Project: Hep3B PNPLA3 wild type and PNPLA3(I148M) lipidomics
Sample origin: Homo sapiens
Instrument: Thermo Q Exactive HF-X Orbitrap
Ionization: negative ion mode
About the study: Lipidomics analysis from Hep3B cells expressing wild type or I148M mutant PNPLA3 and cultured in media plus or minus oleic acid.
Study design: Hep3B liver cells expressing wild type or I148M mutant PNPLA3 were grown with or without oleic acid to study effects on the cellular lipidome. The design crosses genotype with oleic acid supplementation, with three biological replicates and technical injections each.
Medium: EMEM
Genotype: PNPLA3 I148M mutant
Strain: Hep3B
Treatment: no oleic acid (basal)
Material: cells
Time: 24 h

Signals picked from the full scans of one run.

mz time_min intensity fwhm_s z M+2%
758.5919 15.67 5.1e6 5 1 13
690.6043 15.67 4.5e6 5 1 12
854.6729 15.70 2.5e6 5 1 15
781.6079 15.70 8.4e5 12 1 13
922.6603 15.70 5.0e5 7 1 18
706.5606 15.71 9.1e5 5 1 12
638.5730 15.71 8.2e5 6 1 12
713.6205 15.73 7.6e5 12 1 -
993.6504 15.76 4.8e5 15 - -
857.6757 15.77 2.0e7 14 1 16
797.6555 15.77 7.2e5 13 1 15
793.6291 15.79 7.1e5 50 - -
925.6630 15.80 1.8e6 14 1 18
772.5865 15.82 2.5e6 7 1 14
798.6039 15.83 1.6e6 22 1 11
1166.7781 15.84 1.5e6 7 1 25
1399.8664 15.84 3.8e5 6 1 37
664.5888 15.86 3.7e6 6 1 11
732.5763 15.86 3.3e6 6 1 12
846.6009 15.86 6.4e5 7 1 -
1409.8875 15.86 6.2e5 7 1 36
828.6575 15.89 3.2e6 6 1 17
896.6444 15.89 8.1e5 5 1 17
1222.8037 15.92 6.2e5 6 1 25
848.6165 15.95 7.2e5 8 1 17
771.6366 16.01 5.3e5 13 1 16
831.6603 16.02 1.3e7 15 1 15
899.6474 16.02 1.1e6 16 1 18
886.6545 16.02 3.8e5 24 1 24
844.6073 16.10 1.2e6 23 1 17
705.5764 16.10 8.2e5 10 1 10
794.6326 16.10 3.5e5 50 1 -
1383.8720 16.11 3.1e6 6 1 37
678.6042 16.11 1.2e6 6 1 11
637.5889 16.11 6.1e5 10 1 16
1451.8595 16.11 5.6e5 7 1 41
834.6226 16.11 4.6e5 22 1 -
813.5977 16.13 1.7e6 51 1 -
746.5887 16.13 1.3e6 6 1 14
797.6025 16.13 9.9e5 76 - -
822.6022 16.16 3.2e6 6 1 15
1196.7882 16.17 1.5e6 6 1 27
860.6388 16.17 9.7e5 28 1 -
854.6727 16.17 5.6e5 6 1 22
1206.8093 16.20 1.7e6 6 1 28
720.5761 16.32 6.0e5 7 1 10
652.5889 16.32 5.1e5 7 1 11
859.6853 16.34 1.4e6 14 1 9
925.6631 16.34 5.8e5 14 - -
1180.7939 16.44 9.4e6 6 1 26
1248.7804 16.46 1.3e6 6 1 28
1134.7862 16.46 3.6e5 6 1 30
871.6915 16.49 4.7e5 20 - -
678.6043 16.52 9.9e5 6 1 14
842.6729 16.52 8.7e5 6 1 15
746.5906 16.52 3.4e5 5 1 24
756.5916 16.64 3.6e5 8 1 -
682.5914 16.68 1.3e6 6 1 34
646.6141 16.68 6.6e5 5 1 12
744.6133 16.68 5.7e5 5 - -
692.6202 16.70 1.3e7 5 1 12
760.6077 16.70 9.9e6 6 1 13
709.6108 16.70 9.7e5 6 1 15
676.6252 16.70 7.6e5 5 1 10
806.6050 16.74 8.7e5 8 1 17
1011.8712 16.74 5.7e5 6 1 30
845.6757 16.76 3.1e6 17 1 16
1079.8582 16.76 5.2e5 6 1 26
872.6844 16.77 7.4e5 6 1 17
882.7045 16.83 1.0e6 6 1 16
650.6096 16.85 1.0e6 6 1 11
718.5976 16.85 9.4e5 6 1 12
666.6046 16.87 7.5e6 6 1 11
734.5922 16.87 6.3e6 6 1 11
656.5758 16.87 7.9e5 6 1 40
683.5945 16.87 5.6e5 6 1 13
620.5985 16.87 4.0e5 6 1 -
1194.8094 16.91 5.6e5 7 1 30
384.9353 16.93 4.7e5 48 - -
826.6337 16.96 5.8e5 8 1 15
748.6077 16.97 3.7e5 6 1 12
874.6337 17.03 5.9e5 6 1 24
856.6886 17.06 7.5e6 6 1 17
924.6761 17.06 1.9e6 6 1 18
810.6822 17.06 4.6e5 5 1 18
692.6201 17.09 8.9e6 5 1 13
760.6076 17.09 7.7e6 5 1 14
885.7069 17.09 2.0e6 17 1 18
1411.9038 17.09 9.1e5 5 1 36
709.6107 17.09 5.9e5 6 1 12
646.6140 17.09 4.4e5 5 1 -
806.5975 17.09 3.3e5 6 1 19
682.5913 17.11 8.7e5 6 1 33
800.6178 17.14 2.0e6 7 1 14
1224.8194 17.14 4.4e5 6 1 25
706.6358 17.21 4.4e5 5 1 12
774.6233 17.21 4.0e5 5 1 14
872.6386 17.26 5.0e5 17 1 -
850.6332 17.27 1.9e6 6 1 16
859.6914 17.31 1.7e7 15 1 16
799.6678 17.31 6.4e5 15 1 -
995.6661 17.31 5.0e5 18 - -
927.6788 17.32 1.6e6 16 1 17
1079.8584 17.32 9.5e5 7 1 29
1011.8712 17.33 1.3e6 7 1 25
862.7005 17.35 5.6e5 15 - -
746.6135 17.36 6.1e5 79 - -
1208.8251 17.38 2.5e6 5 1 29
1276.8122 17.38 3.4e5 5 1 34
664.6253 17.39 3.3e5 5 1 12
680.6200 17.41 2.8e6 6 1 11
748.6076 17.41 2.3e6 6 1 14
826.6336 17.42 4.7e5 6 1 14
870.7043 17.48 4.4e5 6 1 15
1310.1210 17.48 4.1e5 7 1 41
678.6410 17.57 3.3e5 4 1 12
720.6516 17.66 2.5e6 5 1 14
788.6392 17.66 1.9e6 5 1 16
710.6224 17.67 3.2e5 5 1 42
652.6252 17.71 4.1e5 6 1 12
720.6134 17.71 3.3e5 5 1 7
694.6358 17.88 2.2e7 5 1 12
762.6234 17.88 1.3e7 6 1 12
678.6408 17.88 2.2e6 6 1 10
684.6070 17.88 2.0e6 6 1 35
648.6298 17.88 1.2e6 5 1 9
711.6261 17.88 1.0e6 6 1 15
746.6290 17.88 9.1e5 4 1 12
808.6134 17.88 5.5e5 6 1 25
873.7073 17.89 4.7e5 20 1 -
884.7201 17.91 2.8e6 4 1 18
952.7072 17.92 4.8e5 5 1 23
828.6492 18.06 2.1e6 7 1 15
776.6388 18.28 4.0e5 8 1 27
708.6515 18.30 5.9e5 8 1 18
1395.9320 18.31 7.2e5 9 1 41
1421.9479 18.41 9.5e5 10 1 45
887.7224 18.41 8.6e5 22 - -
888.7257 18.45 4.8e5 22 - -
1447.9635 18.53 6.4e5 10 1 -
680.6563 18.59 8.4e5 4 1 13
748.6451 18.59 3.7e5 4 1 12
722.6670 18.66 3.9e6 5 1 13
790.6543 18.66 2.2e6 4 1 14
712.6381 18.66 4.5e5 4 1 33
1397.9475 18.72 1.0e6 11 1 42
1423.9637 18.79 2.0e6 10 1 42
1473.9770 18.81 3.5e5 14 1 -
1445.9456 18.81 3.5e5 10 1 -
1449.9791 18.91 1.6e6 10 1 44
1475.9917 19.02 3.3e5 23 1 39
1399.9629 19.13 6.0e5 12 1 37
1425.9791 19.18 1.8e6 11 1 42
1447.9616 19.18 3.4e5 11 1 -
1451.9946 19.25 2.1e6 11 1 42
1473.9764 19.25 4.2e5 9 1 -
1427.9942 19.58 6.5e5 13 1 42
1401.9786 19.58 3.3e5 14 1 41
1454.0093 19.62 6.6e5 12 1 40
248.9724 19.69 4.0e5 168 - -
248.9721 19.74 4.0e5 5 - -
248.9721 19.84 3.4e5 7 - -
1403.9940 19.94 3.3e5 11 1 40
226.9781 19.96 1.3e6 240 - -
228.9054 20.06 4.5e5 219 - -
271.0159 20.18 7.3e5 110 - -
378.9181 20.19 3.6e5 15 1 -
310.9309 20.21 4.5e5 13 1 -
242.9432 20.22 6.2e5 17 - -
248.9720 20.27 5.2e5 63 - -
250.9642 20.28 3.9e5 58 - -
232.9862 20.30 4.8e5 125 - -
384.9351 20.31 3.6e6 48 1 2
368.9613 20.49 6.2e5 46 - -
520.9097 20.50 2.7e6 24 1 3
329.0324 20.55 4.5e5 158 - -
452.9225 20.64 4.8e5 37 - -
903.7658 20.71 4.9e5 5 1 21
877.7502 20.74 4.4e5 5 1 22
368.9613 20.97 6.4e5 24 - -
504.9362 21.13 3.6e5 22 - -
384.9351 21.14 4.0e6 25 1 2
520.9097 21.14 3.0e6 24 1 3
527.4666 21.14 4.0e5 181 - -
248.9601 21.17 3.9e7 20 1 -
264.9342 21.19 7.4e5 13 1 -
905.7816 21.22 3.3e5 4 1 -
316.9476 21.23 1.1e6 18 1 3
813.5975 21.44 3.4e5 11 1 16
481.4624 21.53 4.3e5 6 1 -
453.4311 21.53 3.4e5 20 - -
520.9098 21.65 2.9e6 10 1 3
248.9722 21.65 4.7e5 41 - -
504.9362 21.65 3.4e5 9 1 -
368.9613 21.66 6.0e5 11 1 -
248.9601 22.05 2.2e7 39 1 1
384.9352 22.05 3.0e6 38 - -
520.9098 22.05 2.5e6 28 1 -
368.9614 22.05 5.3e5 28 1 -
329.0325 22.10 4.2e5 185 1 -
813.5976 22.18 5.9e5 12 1 -
797.6025 22.18 3.8e5 11 1 16
467.4467 22.25 3.6e5 194 1 -
509.4936 22.25 3.3e5 19 - -
248.9721 22.30 3.8e5 7 - -
248.9721 22.40 3.8e5 6 - -
248.9724 22.79 3.2e5 56 - -
226.9781 23.15 8.9e5 187 - -
729.6154 23.32 1.9e6 193 1 14
745.6104 23.39 2.2e6 193 - -
248.9724 23.42 3.5e5 15 - -
555.4988 24.00 3.7e5 185 - -
746.6135 24.01 1.1e6 193 1 -
499.4354 24.41 3.5e5 185 - -
527.4668 24.50 5.0e5 185 1 -
248.9725 24.50 3.2e5 82 - -
797.6025 24.57 7.9e5 99 1 16
813.5976 24.59 1.1e6 98 1 -
725.6416 24.59 6.1e5 192 - -
212.9104 24.79 4.3e5 196 - -
859.5874 24.82 3.8e5 99 - -
231.9313 24.99 8.5e5 197 - -
316.9477 25.03 2.4e6 5 1 2
452.9226 25.03 8.4e5 5 1 -
588.8976 25.03 5.9e5 4 1 -
656.8852 25.03 3.2e5 5 - -
362.9409 25.05 5.7e5 5 1 10
378.9181 25.05 4.9e5 5 1 -
332.9218 25.05 4.6e5 4 - -
264.9343 25.05 4.2e5 5 1 -
400.9091 25.05 3.4e5 5 - -
242.9433 25.06 1.1e6 7 1 2
226.9656 25.06 1.0e6 6 1 15
310.9310 25.06 7.0e5 7 1 -
294.9532 25.06 6.7e5 5 1 13
804.5763 25.11 3.3e5 3 1 -
304.9139 25.19 6.2e5 17 1 3
210.8836 25.21 5.7e5 17 1 68
348.8591 25.36 3.4e5 4 - -
231.9313 25.39 2.5e6 4 - -
